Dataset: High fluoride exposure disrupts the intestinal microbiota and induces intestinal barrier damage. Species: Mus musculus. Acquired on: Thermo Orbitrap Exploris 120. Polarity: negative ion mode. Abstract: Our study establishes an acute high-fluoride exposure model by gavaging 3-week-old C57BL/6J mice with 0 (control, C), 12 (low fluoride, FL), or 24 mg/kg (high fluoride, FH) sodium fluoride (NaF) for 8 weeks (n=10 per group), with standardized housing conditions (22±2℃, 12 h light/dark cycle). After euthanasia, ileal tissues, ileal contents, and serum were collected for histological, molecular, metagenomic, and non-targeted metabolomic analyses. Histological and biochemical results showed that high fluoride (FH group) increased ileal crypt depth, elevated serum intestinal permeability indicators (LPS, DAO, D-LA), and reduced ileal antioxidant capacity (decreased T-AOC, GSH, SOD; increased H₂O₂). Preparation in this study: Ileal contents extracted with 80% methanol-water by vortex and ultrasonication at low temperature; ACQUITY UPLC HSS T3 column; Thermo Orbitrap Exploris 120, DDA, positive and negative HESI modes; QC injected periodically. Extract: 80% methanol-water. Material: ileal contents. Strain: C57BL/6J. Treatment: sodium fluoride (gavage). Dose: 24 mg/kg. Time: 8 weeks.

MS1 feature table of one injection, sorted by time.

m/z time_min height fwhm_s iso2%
589.403 0.53 7.1e5 2 -
644.895 0.53 6.7e5 2 -
965.828 0.53 6.5e5 1 -
542.897 0.53 6.3e5 2 -
772.871 0.53 6.3e5 2 -
671.889 0.53 6.2e5 2 -
894.838 0.53 5.3e5 1 -
679.878 0.53 5.3e5 2 -
615.399 0.53 5.2e5 2 -
541.899 0.53 5.0e5 3 -
632.376 0.53 4.9e5 2 -
847.349 0.53 4.7e5 1 -
790.349 0.53 4.5e5 1 -
758.874 0.53 4.5e5 2 -
595.393 0.53 4.4e5 2 -
658.392 0.53 4.2e5 2 -
473.925 0.53 3.6e6 3 -
244.963 0.53 2.7e6 3 -
276.952 0.53 2.6e6 3 -
746.855 0.53 1.6e6 3 36
680.877 0.53 1.4e6 2 -
744.855 0.53 1.4e6 2 -
737.867 0.53 1.3e6 2 -
843.859 0.53 1.3e6 2 -
631.876 0.53 1.3e6 2 -
745.856 0.53 1.3e6 3 -
605.880 0.53 1.1e6 2 -
672.389 0.53 9.1e5 2 -
851.849 0.53 8.6e5 2 -
488.901 0.53 8.4e5 2 -
596.892 0.53 8.3e5 2 -
680.378 0.53 8.0e5 2 -
802.846 0.53 7.7e5 2 -
645.894 0.53 7.7e5 2 -
974.817 0.53 7.5e5 2 64
601.901 0.53 7.2e5 2 -
859.837 0.53 7.1e5 2 -
623.886 0.53 6.7e5 2 -
312.902 0.53 6.5e5 3 -
747.354 0.53 6.4e5 2 -
832.845 0.53 6.2e5 3 -
804.846 0.53 6.2e5 2 -
724.370 0.53 6.1e5 2 -
668.379 0.53 5.8e5 2 -
837.849 0.53 5.8e5 2 -
858.837 0.53 5.6e5 3 -
780.860 0.53 5.4e5 2 -
717.860 0.53 5.3e5 2 -
829.861 0.53 5.3e5 2 -
908.837 0.53 4.9e5 2 -
426.882 0.53 4.8e5 3 -
861.335 0.53 4.8e5 2 -
929.842 0.53 4.6e5 2 -
292.929 0.53 4.6e5 3 -
623.387 0.53 4.5e5 2 -
916.828 0.53 4.4e5 2 -
973.818 0.53 4.4e5 2 -
314.899 0.53 4.4e5 3 -
428.879 0.53 4.4e5 3 -
130.983 0.54 2.3e6 4 -
630.875 0.54 1.6e6 3 -
604.879 0.54 1.5e6 3 -
632.874 0.54 1.1e6 3 39
861.835 0.54 1.1e6 2 -
520.891 0.54 9.8e5 2 -
595.892 0.54 7.6e5 2 -
688.866 0.54 7.3e5 2 -
839.849 0.54 6.6e5 3 -
736.868 0.54 6.6e5 2 -
718.860 0.54 5.9e5 2 -
559.408 0.54 4.8e5 3 -
760.833 0.54 4.7e5 2 -
552.899 0.54 4.7e5 3 -
532.873 0.54 1.8e6 2 44
714.997 0.54 9.0e5 1 -
406.909 0.54 6.3e5 3 -
618.856 0.54 4.6e5 3 73
601.018 0.55 2.6e6 1 78
503.016 0.55 1.8e6 1 32
616.996 0.55 1.5e6 1 50
246.961 0.55 8.3e5 4 -
470.903 0.55 3.2e6 1 31
455.927 0.55 2.3e6 1 -
456.923 0.55 2.1e6 1 -
382.022 0.55 1.5e6 1 -
584.882 0.55 1.0e6 1 -
146.961 0.55 5.9e5 3 -
486.880 0.55 5.8e5 1 -
275.055 0.55 5.6e5 1 -
543.910 0.55 4.8e5 2 -
356.923 0.56 3.9e6 1 -
522.913 0.56 3.4e6 1 51
441.045 0.56 2.4e6 1 -
287.084 0.56 2.3e6 1 -
590.901 0.56 2.3e6 1 -
538.890 0.56 2.1e6 1 -
307.150 0.56 1.3e6 3 -
222.037 0.56 1.2e6 2 -
469.051 0.56 1.0e6 1 -
401.064 0.56 1.0e6 1 -
268.042 0.56 8.4e5 2 -
358.920 0.56 6.7e5 1 -
736.991 0.56 4.3e5 1 -
424.909 0.56 3.1e6 1 -
242.943 0.56 3.0e6 2 -
327.065 0.56 2.6e6 2 16
509.033 0.56 2.3e6 1 23
355.071 0.56 2.2e6 2 -
395.052 0.56 2.1e6 2 -
336.029 0.56 1.5e6 2 -
606.874 0.56 1.5e6 3 -
577.020 0.56 1.4e6 1 -
658.888 0.56 1.2e6 1 52
645.007 0.56 1.2e6 1 33
674.862 0.56 8.9e5 3 -
592.996 0.56 8.0e5 1 -
525.009 0.56 7.8e5 1 -
691.000 0.56 7.6e5 1 -
726.875 0.56 7.6e5 2 -
742.849 0.56 7.1e5 2 -
706.976 0.56 5.4e5 1 -
290.024 0.56 4.8e5 2 -
612.895 0.57 2.9e6 1 -
463.040 0.57 2.6e6 2 -
560.884 0.57 2.3e6 1 -
492.897 0.57 2.2e6 1 -
628.870 0.57 1.9e6 1 -
680.882 0.57 1.8e6 1 -
531.027 0.57 1.7e6 1 -
423.058 0.57 1.7e6 2 -
288.119 0.57 1.2e6 2 -
404.016 0.57 9.1e5 2 -
712.994 0.57 8.5e5 1 -
440.884 0.57 6.5e5 1 -
576.859 0.57 6.2e5 1 -
358.010 0.57 6.2e5 1 -
780.981 0.57 6.2e5 1 -
728.970 0.57 5.9e5 1 -
508.871 0.57 5.3e5 2 -
816.857 0.57 5.1e5 1 -
411.029 0.57 5.0e5 1 -
310.929 0.57 2.9e6 2 -
599.014 0.57 1.7e6 2 -
491.046 0.57 1.5e6 2 -
696.857 0.57 1.3e6 2 -
667.002 0.57 1.2e6 2 -
734.988 0.57 1.2e6 1 -
472.004 0.57 1.1e6 2 -
559.033 0.57 1.1e6 2 -
748.869 0.57 1.0e6 1 -
627.020 0.57 9.1e5 2 -
764.844 0.57 8.5e5 1 -
281.072 0.57 7.6e5 3 -
682.977 0.57 7.6e5 1 -
539.991 0.57 7.5e5 1 -
614.989 0.57 7.5e5 2 -
547.003 0.57 7.3e5 2 -
479.015 0.57 6.6e5 1 -
870.962 0.57 6.2e5 1 -
607.978 0.57 5.6e5 1 -
675.967 0.57 5.4e5 1 -
644.846 0.57 5.2e5 1 -
712.831 0.57 4.9e5 2 -
832.832 0.57 4.9e5 2 -
634.889 0.57 3.9e6 2 17
446.903 0.57 3.8e6 2 16
514.890 0.57 3.8e6 2 17
582.877 0.57 3.6e6 2 -
650.864 0.57 3.3e6 2 26
702.876 0.57 2.8e6 2 -
718.851 0.57 2.3e6 2 22
485.034 0.57 1.4e6 2 -
770.864 0.57 1.3e6 2 -
394.890 0.57 1.2e6 2 -
598.852 0.57 1.2e6 2 -
417.047 0.57 1.1e6 2 -
213.085 0.57 1.0e6 2 -
349.059 0.57 9.7e5 2 -
462.877 0.57 9.5e5 2 -
695.008 0.57 7.7e5 2 -
838.851 0.57 7.6e5 1 -
802.976 0.57 7.5e5 2 -
762.996 0.57 7.3e5 1 -
750.963 0.57 7.1e5 2 -
375.137 0.57 6.5e5 3 -
892.958 0.57 5.9e5 1 -
818.949 0.57 5.6e5 2 -
507.022 0.57 5.4e5 2 -
922.812 0.57 5.3e5 1 -
908.932 0.57 5.1e5 1 -
575.008 0.57 5.1e5 2 -
886.938 0.57 5.0e5 2 -
954.926 0.57 4.7e5 1 -
326.903 0.57 4.6e5 2 -
792.858 0.58 2.0e6 1 -
876.819 0.58 1.7e6 1 -
717.002 0.58 1.5e6 1 -
786.838 0.58 1.5e6 2 29
621.009 0.58 1.4e6 2 -
688.996 0.58 1.4e6 2 -
